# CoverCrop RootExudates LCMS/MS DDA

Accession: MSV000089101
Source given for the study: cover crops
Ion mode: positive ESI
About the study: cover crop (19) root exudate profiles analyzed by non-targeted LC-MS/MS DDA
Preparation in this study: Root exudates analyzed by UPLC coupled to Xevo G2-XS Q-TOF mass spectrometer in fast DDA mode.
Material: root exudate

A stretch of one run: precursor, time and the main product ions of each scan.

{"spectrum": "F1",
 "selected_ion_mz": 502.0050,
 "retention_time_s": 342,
 "peaks": [[114.0926, 100], [209.1679, 16], [210.1486, 28], [220.1892, 17], [228.1594, 38], [268.2150, 39], [268.7140, 21], [322.2506, 15], [324.7574, 15], [325.2585, 18], [333.2679, 19], [389.8193, 15], [405.3138, 14], [439.3629, 18]]}

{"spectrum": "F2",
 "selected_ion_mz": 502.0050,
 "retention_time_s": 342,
 "peaks": [[114.0920, 100], [196.1693, 13], [210.1508, 26], [213.1951, 13], [227.1774, 12], [228.1611, 31], [268.2122, 38], [323.2359, 12], [324.7552, 20], [326.2804, 13], [333.2695, 16], [341.2498, 14], [389.8137, 26], [439.3621, 15]]}

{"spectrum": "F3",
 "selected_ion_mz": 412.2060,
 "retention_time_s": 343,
 "peaks": [[72.0812, 27], [84.0818, 15], [91.0553, 10], [105.0701, 8], [118.0658, 18], [129.1025, 38], [133.1017, 25], [136.0761, 17], [146.0606, 100], [147.0642, 8], [151.1133, 15], [222.1862, 41], [274.1545, 8], [290.1516, 35]]}

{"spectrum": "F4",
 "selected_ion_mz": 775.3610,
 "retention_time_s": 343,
 "peaks": [[146.0606, 4], [220.1337, 19], [274.1188, 21], [376.1554, 5], [393.1778, 8], [437.1832, 16], [476.1826, 5], [538.2303, 8], [539.2226, 5], [556.2407, 100], [557.2440, 21], [757.3511, 5], [758.3500, 5], [775.3635, 11]]}

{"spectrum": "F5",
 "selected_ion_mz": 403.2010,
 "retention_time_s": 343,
 "peaks": [[72.0814, 25], [114.0952, 19], [118.0673, 35], [129.1028, 52], [133.1014, 26], [136.0792, 37], [146.0599, 100], [217.1250, 14], [222.1859, 42], [223.1926, 16], [290.1488, 36], [290.1602, 24], [291.1547, 15], [336.1699, 15]]}

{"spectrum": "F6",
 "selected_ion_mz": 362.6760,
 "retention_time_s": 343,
 "peaks": [[87.0874, 28], [110.0712, 29], [114.0925, 32], [115.0918, 40], [135.0684, 33], [146.0637, 38], [156.0819, 26], [158.0906, 29], [159.0992, 25], [159.1111, 43], [175.1206, 100], [201.0970, 80], [201.1087, 45], [305.1592, 48]]}

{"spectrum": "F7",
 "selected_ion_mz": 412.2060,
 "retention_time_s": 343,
 "peaks": [[72.0808, 22], [84.0826, 10], [91.0536, 8], [105.0701, 6], [118.0664, 22], [129.1036, 36], [133.1021, 25], [136.0767, 16], [146.0608, 100], [151.1124, 13], [155.0805, 6], [222.1870, 33], [274.1584, 7], [290.1523, 30]]}

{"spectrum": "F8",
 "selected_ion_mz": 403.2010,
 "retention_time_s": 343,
 "peaks": [[72.0837, 27], [91.0597, 15], [114.0912, 28], [118.0649, 17], [129.1042, 43], [133.1004, 15], [136.0768, 41], [146.0611, 100], [147.0674, 12], [149.0976, 13], [222.1892, 39], [274.1562, 16], [290.1435, 15], [290.1577, 16]]}

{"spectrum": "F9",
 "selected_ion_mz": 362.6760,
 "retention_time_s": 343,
 "peaks": [[87.0832, 12], [110.0738, 14], [112.0869, 12], [114.0988, 13], [136.0764, 34], [146.0595, 26], [158.0917, 18], [170.1611, 13], [178.1238, 14], [196.1778, 14], [201.1009, 100], [208.0908, 11], [305.1585, 15], [305.1697, 17]]}

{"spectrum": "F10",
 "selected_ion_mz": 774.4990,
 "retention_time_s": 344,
 "peaks": [[192.1381, 10], [220.1345, 20], [220.1432, 9], [274.1208, 26], [437.1790, 14], [538.2316, 7], [556.2429, 100], [557.2439, 10], [757.3572, 8], [758.3500, 6]]}

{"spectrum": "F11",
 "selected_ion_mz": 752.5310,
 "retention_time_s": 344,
 "peaks": [[228.1604, 1], [455.1933, 2], [567.4147, 2], [614.9767, 2], [623.4637, 1], [624.4742, 2], [680.0029, 3], [680.5010, 3], [687.0053, 3], [687.4945, 3], [743.5356, 11], [744.0356, 13], [744.5388, 5], [752.5388, 100]]}

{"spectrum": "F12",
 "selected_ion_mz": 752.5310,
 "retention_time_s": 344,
 "peaks": [[114.0902, 2], [341.2448, 2], [566.9147, 2], [623.4701, 2], [631.9725, 2], [632.4761, 2], [680.5143, 2], [686.9894, 3], [687.4935, 4], [743.5396, 11], [744.0353, 13], [744.5255, 2], [744.5549, 4], [752.5392, 100]]}

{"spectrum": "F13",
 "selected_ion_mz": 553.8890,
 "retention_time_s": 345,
 "peaks": [[114.0925, 100], [184.1721, 21], [196.1725, 21], [210.1494, 27], [228.1594, 44], [268.2100, 25], [268.2216, 17], [323.2347, 17], [324.7571, 22], [341.2467, 33], [424.8426, 27], [454.3412, 24], [481.3748, 33], [481.8697, 17]]}

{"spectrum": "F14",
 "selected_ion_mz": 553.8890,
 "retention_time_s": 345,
 "peaks": [[114.0916, 100], [210.1506, 44], [227.1767, 24], [228.1606, 72], [268.2145, 41], [268.7242, 25], [324.7557, 47], [325.2558, 35], [341.2423, 45], [416.3269, 24], [425.3344, 23], [454.3353, 37], [481.3738, 59], [481.8849, 32]]}

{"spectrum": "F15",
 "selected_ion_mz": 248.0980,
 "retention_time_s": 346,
 "peaks": [[79.0550, 7], [105.0337, 11], [121.0297, 16], [123.0453, 12], [149.0237, 100], [150.0242, 5], [166.0504, 44]]}

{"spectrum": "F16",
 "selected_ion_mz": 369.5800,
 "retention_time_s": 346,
 "peaks": [[96.0824, 7], [100.1130, 16], [114.0915, 100], [115.0963, 7], [148.1214, 12], [155.1307, 9], [182.1543, 7], [196.1702, 19], [210.1505, 14], [213.1988, 13], [222.1284, 6], [227.1806, 7], [293.2190, 5], [326.2836, 6]]}

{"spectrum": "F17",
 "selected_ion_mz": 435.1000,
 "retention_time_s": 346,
 "peaks": [[149.0239, 20], [171.0057, 14], [207.0648, 28], [229.0479, 100], [230.0517, 7]]}

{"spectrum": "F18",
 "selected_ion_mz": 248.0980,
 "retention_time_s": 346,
 "peaks": [[79.0536, 5], [105.0346, 15], [121.0303, 12], [123.0456, 9], [149.0235, 100], [150.0286, 5], [166.0509, 37]]}

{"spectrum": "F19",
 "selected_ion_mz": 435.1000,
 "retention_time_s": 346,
 "peaks": [[149.0237, 20], [171.0065, 12], [207.0659, 27], [229.0481, 100], [230.0513, 8]]}

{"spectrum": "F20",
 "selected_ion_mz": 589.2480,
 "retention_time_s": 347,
 "peaks": [[146.0605, 38], [149.0965, 9], [178.1224, 77], [179.1269, 5], [203.0819, 43], [206.1177, 100], [207.1225, 8], [282.1128, 6], [327.1348, 6]]}

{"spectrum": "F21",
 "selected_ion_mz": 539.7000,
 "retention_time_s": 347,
 "peaks": [[114.0922, 100], [196.1723, 17], [210.1503, 30], [228.1616, 40], [268.2135, 42], [276.7250, 12], [324.7589, 29], [325.2575, 14], [333.2694, 13], [341.2461, 37], [381.2955, 14], [381.3105, 16], [436.3195, 15], [446.3547, 18]]}

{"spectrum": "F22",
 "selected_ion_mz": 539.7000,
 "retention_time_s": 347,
 "peaks": [[114.0924, 100], [209.1665, 12], [210.1510, 38], [228.1618, 39], [245.1880, 14], [268.2144, 33], [276.7290, 17], [323.2398, 18], [324.7596, 24], [326.2807, 18], [341.2465, 30], [389.8108, 20], [435.3304, 18], [439.3643, 16]]}

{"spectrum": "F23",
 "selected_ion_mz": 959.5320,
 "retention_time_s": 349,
 "peaks": [[147.0667, 7], [309.1227, 8], [421.3395, 19], [421.3558, 14], [439.3577, 100], [440.3597, 19], [440.3739, 7], [457.3683, 94], [458.3717, 28], [597.3784, 15], [615.3902, 29], [616.3835, 8], [813.4634, 15], [814.4682, 9]]}

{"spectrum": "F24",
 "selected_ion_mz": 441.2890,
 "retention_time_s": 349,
 "peaks": [[114.0925, 100], [115.0968, 6], [166.1234, 5], [196.1710, 12], [209.1671, 11], [210.1530, 5], [228.1613, 20], [341.2436, 21]]}

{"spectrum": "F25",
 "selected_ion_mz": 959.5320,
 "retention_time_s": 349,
 "peaks": [[207.1752, 8], [421.3446, 33], [439.3600, 81], [440.3597, 29], [457.3686, 100], [458.3744, 29], [597.3905, 10], [615.3878, 21], [616.3930, 7], [633.3911, 7], [633.4131, 9], [813.4723, 16], [814.4669, 9], [916.6463, 7]]}

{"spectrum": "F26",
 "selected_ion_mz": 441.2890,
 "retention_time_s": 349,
 "peaks": [[100.1100, 4], [114.0918, 100], [115.0937, 7], [148.1269, 5], [196.1716, 16], [209.1697, 8], [210.1513, 8], [227.1728, 8], [228.1586, 20], [279.2043, 6], [326.2828, 5], [341.2379, 6], [341.2522, 14], [342.2471, 5]]}

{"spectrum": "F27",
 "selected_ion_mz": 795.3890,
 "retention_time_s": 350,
 "peaks": [[274.1193, 16], [385.2147, 4], [393.1769, 5], [411.1885, 4], [437.1813, 13], [538.2307, 7], [556.2405, 100], [557.2430, 30], [777.3842, 12], [778.3813, 10], [795.3945, 21]]}

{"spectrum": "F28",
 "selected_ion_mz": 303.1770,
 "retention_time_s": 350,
 "peaks": [[121.0386, 5], [139.0507, 21], [149.0279, 4], [221.1297, 100], [222.1330, 8]]}

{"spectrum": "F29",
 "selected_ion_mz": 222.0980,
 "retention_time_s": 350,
 "peaks": [[165.0721, 10], [166.0759, 5], [179.0852, 4], [191.0735, 5], [194.0928, 4], [206.0988, 30], [207.1049, 100], [208.1093, 10], [220.1102, 6]]}

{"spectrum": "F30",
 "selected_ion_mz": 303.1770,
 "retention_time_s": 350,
 "peaks": [[121.0398, 13], [139.0503, 23], [221.1290, 100], [222.1330, 11]]}

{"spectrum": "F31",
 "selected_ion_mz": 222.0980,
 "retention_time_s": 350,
 "peaks": [[165.0684, 13], [166.0831, 7], [178.0733, 5], [191.0749, 7], [192.0798, 5], [192.0890, 6], [195.1017, 7], [206.0969, 20], [207.1042, 100], [208.1087, 6], [208.1187, 9], [218.1009, 6], [220.1149, 18]]}

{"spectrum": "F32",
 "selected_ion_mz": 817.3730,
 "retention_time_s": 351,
 "peaks": [[817.3748, 100], [817.4568, 1], [817.5778, 16]]}

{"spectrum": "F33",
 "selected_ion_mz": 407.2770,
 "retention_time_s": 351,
 "peaks": [[100.1113, 9], [114.0920, 100], [155.1280, 8], [166.1259, 7], [182.1598, 12], [196.1700, 18], [209.1667, 9], [210.1471, 9], [210.1580, 8], [213.1934, 11], [227.1711, 6], [228.1605, 11], [270.1490, 12], [341.2497, 6]]}

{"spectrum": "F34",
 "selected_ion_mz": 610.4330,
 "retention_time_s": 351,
 "peaks": [[114.0917, 59], [324.7578, 27], [341.2457, 85], [397.3103, 25], [454.3340, 32], [481.3817, 37], [481.8753, 34], [537.9142, 61], [538.4130, 84], [538.9108, 29], [601.4464, 57], [601.9500, 100], [602.4681, 27], [602.9349, 24]]}

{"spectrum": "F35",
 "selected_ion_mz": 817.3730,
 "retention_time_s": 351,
 "peaks": [[716.3260, 1], [817.3760, 100]]}

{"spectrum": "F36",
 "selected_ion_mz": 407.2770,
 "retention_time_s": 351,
 "peaks": [[100.1108, 8], [114.0918, 100], [115.0958, 7], [148.1257, 9], [155.1354, 8], [196.1689, 14], [209.1703, 6], [213.1998, 11], [227.1766, 8], [228.1613, 10], [270.1526, 7], [276.7278, 7], [309.2592, 8], [326.2767, 7]]}

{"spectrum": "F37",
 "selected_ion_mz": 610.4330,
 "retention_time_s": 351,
 "peaks": [[114.0902, 62], [114.0987, 26], [210.1543, 30], [228.1598, 83], [268.2150, 23], [341.2450, 55], [481.3769, 39], [481.8795, 54], [537.9184, 82], [538.4087, 59], [601.4539, 69], [601.4761, 28], [601.9464, 100], [602.4466, 55]]}

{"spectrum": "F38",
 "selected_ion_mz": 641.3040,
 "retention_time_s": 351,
 "peaks": [[131.0495, 23], [161.0546, 4], [200.0923, 6], [216.1389, 42], [217.1200, 25], [244.1339, 28], [248.1306, 8], [265.1547, 28], [380.1819, 4], [398.1929, 100], [399.1930, 12], [399.2068, 4]]}

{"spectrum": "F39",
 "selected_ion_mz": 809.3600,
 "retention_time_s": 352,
 "peaks": [[156.0765, 3], [177.1012, 1], [363.1838, 1], [430.1624, 1], [437.1787, 2], [447.2004, 2], [525.2447, 1], [555.1975, 1], [592.2534, 6], [593.2615, 1], [654.4982, 1], [766.4044, 1], [792.3548, 1], [809.3617, 100]]}

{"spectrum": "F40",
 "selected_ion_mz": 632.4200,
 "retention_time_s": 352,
 "peaks": [[228.1594, 100], [489.3578, 60]]}

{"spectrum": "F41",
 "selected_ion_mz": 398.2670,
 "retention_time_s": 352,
 "peaks": [[87.0499, 15], [100.1138, 39], [114.0909, 100], [114.0977, 28], [143.0506, 14], [196.1702, 22], [213.1812, 16], [213.1958, 17], [213.2062, 16], [235.2187, 13], [248.1290, 19], [265.1613, 18], [313.1921, 14], [384.3594, 13]]}

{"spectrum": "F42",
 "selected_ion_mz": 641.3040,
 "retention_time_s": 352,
 "peaks": [[131.0498, 20], [161.0561, 5], [200.0928, 6], [216.1388, 39], [217.1185, 23], [244.1339, 31], [248.1268, 5], [265.1543, 24], [380.1802, 4], [398.1923, 100], [399.1973, 17]]}

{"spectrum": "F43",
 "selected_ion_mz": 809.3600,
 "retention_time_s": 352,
 "peaks": [[116.0812, 3], [156.0790, 7], [257.2173, 3], [526.2433, 3], [560.2650, 3], [567.9661, 3], [592.2703, 5], [593.2440, 3], [593.2641, 3], [629.3716, 3], [646.7983, 3], [792.4273, 2], [803.7117, 3], [809.3638, 100]]}

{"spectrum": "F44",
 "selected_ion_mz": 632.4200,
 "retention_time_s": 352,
 "peaks": [[126.0959, 60], [440.3211, 60], [559.4366, 66], [610.9620, 100], [624.4473, 75]]}

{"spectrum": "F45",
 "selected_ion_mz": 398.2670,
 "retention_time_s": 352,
 "peaks": [[69.0735, 9], [100.0779, 12], [100.1157, 13], [114.0932, 100], [148.1268, 9], [149.0281, 14], [182.1577, 9], [196.1658, 13], [207.0630, 15], [210.1503, 14], [213.1990, 12], [235.2195, 14], [265.1503, 9], [398.2714, 11]]}

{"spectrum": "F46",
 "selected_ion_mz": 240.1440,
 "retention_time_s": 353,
 "peaks": [[182.1000, 5], [184.1135, 5], [196.1126, 8], [197.1237, 5], [198.1310, 5], [210.1281, 100], [211.1294, 11], [211.1413, 6], [224.1449, 42], [225.1522, 47]]}

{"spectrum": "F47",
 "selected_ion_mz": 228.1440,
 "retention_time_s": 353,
 "peaks": [[184.1118, 15], [184.1202, 6], [185.1203, 15], [198.1284, 17], [199.1357, 100], [200.1408, 11], [213.1520, 33]]}

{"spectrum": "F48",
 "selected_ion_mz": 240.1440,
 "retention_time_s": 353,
 "peaks": [[196.1133, 10], [197.1208, 8], [198.1264, 5], [210.1287, 100], [211.1333, 20], [224.1431, 37], [225.1507, 34]]}

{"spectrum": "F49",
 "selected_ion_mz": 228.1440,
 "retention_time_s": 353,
 "peaks": [[184.1116, 14], [184.1205, 8], [185.1209, 15], [198.1300, 21], [199.1357, 100], [200.1411, 8], [213.1515, 30]]}

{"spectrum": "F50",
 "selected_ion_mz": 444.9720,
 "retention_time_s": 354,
 "peaks": [[114.0928, 100], [155.1271, 9], [182.1607, 8], [196.1679, 10], [196.1783, 9], [209.1635, 20], [220.1876, 15], [247.2010, 8], [268.2194, 10], [268.7189, 9], [268.7284, 8], [326.2827, 15], [435.3389, 8], [439.3716, 9]]}

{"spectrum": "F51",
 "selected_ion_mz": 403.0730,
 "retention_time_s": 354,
 "peaks": [[114.0896, 8], [149.0241, 75], [171.0049, 24], [171.0158, 7], [207.0662, 65], [208.0677, 8], [229.0479, 100], [331.2128, 7]]}

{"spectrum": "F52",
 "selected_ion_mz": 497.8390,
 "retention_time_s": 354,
 "peaks": [[100.1144, 6], [114.0918, 100], [166.1236, 6], [196.1700, 20], [209.1639, 11], [210.1498, 14], [213.2034, 5], [228.1529, 9], [228.1610, 26], [245.1965, 6], [309.2528, 9], [341.2453, 23], [342.2420, 6], [454.3327, 11]]}

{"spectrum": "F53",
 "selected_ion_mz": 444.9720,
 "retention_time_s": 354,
 "peaks": [[114.0907, 100], [114.0996, 19], [155.1303, 13], [196.1700, 26], [213.1941, 10], [220.1866, 28], [227.1818, 16], [228.1601, 11], [268.2114, 14], [324.7559, 12], [326.2780, 22], [340.2635, 10], [343.3126, 12], [439.3671, 17]]}

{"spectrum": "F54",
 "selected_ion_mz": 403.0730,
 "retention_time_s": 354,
 "peaks": [[114.0905, 7], [149.0240, 77], [171.0057, 26], [207.0665, 72], [229.0472, 100], [230.0565, 7], [331.2114, 6]]}

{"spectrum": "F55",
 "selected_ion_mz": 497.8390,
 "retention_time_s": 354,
 "peaks": [[114.0915, 100], [196.1736, 16], [210.1482, 16], [213.1965, 5], [227.1765, 10], [228.1593, 25], [268.2128, 24], [268.7156, 8], [276.7233, 6], [279.2055, 7], [341.2425, 31], [439.3642, 7], [453.3490, 5], [454.3271, 8]]}

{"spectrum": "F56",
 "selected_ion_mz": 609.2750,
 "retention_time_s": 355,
 "peaks": [[120.0811, 14], [146.0603, 64], [180.1385, 14], [182.0821, 6], [203.0818, 100], [204.0852, 11], [208.1334, 30], [239.1030, 8], [282.1129, 11], [293.1286, 6], [327.1344, 11], [339.1347, 11], [353.1861, 11], [384.1555, 18]]}

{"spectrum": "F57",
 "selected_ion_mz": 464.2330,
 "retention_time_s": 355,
 "peaks": [[114.0909, 85], [114.0971, 74], [124.1026, 42], [129.0713, 100], [136.0784, 37], [193.0545, 39], [196.1723, 65], [228.1555, 35], [241.1812, 42], [274.1945, 45], [337.2482, 39], [339.2938, 34], [392.2179, 66], [447.2787, 46]]}

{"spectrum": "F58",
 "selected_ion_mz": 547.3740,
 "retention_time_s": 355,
 "peaks": [[100.0805, 32], [114.0927, 100], [210.1493, 25], [228.1618, 41], [324.7480, 16], [341.2432, 20], [352.7853, 16], [352.8086, 18], [359.2863, 15], [416.3150, 17], [466.3648, 16], [472.8578, 19], [538.3915, 19], [547.3747, 16]]}

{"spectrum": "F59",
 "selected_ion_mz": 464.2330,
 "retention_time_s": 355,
 "peaks": [[76.0551, 38], [100.1137, 36], [114.0888, 100], [114.0979, 94], [180.0886, 37], [196.1713, 44], [213.1989, 41], [217.0931, 44], [249.1520, 37], [251.1034, 37], [322.2577, 64], [323.2394, 56], [330.1503, 52], [447.2753, 50]]}

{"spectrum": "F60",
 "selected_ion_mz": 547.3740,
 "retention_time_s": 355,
 "peaks": [[100.0777, 53], [114.0901, 95], [114.0979, 62], [196.1688, 59], [210.1497, 100], [228.1602, 96], [268.2082, 72], [323.2450, 51], [341.2467, 77], [352.7903, 48], [359.7826, 41], [418.3130, 40], [465.8612, 53], [481.8523, 51]]}
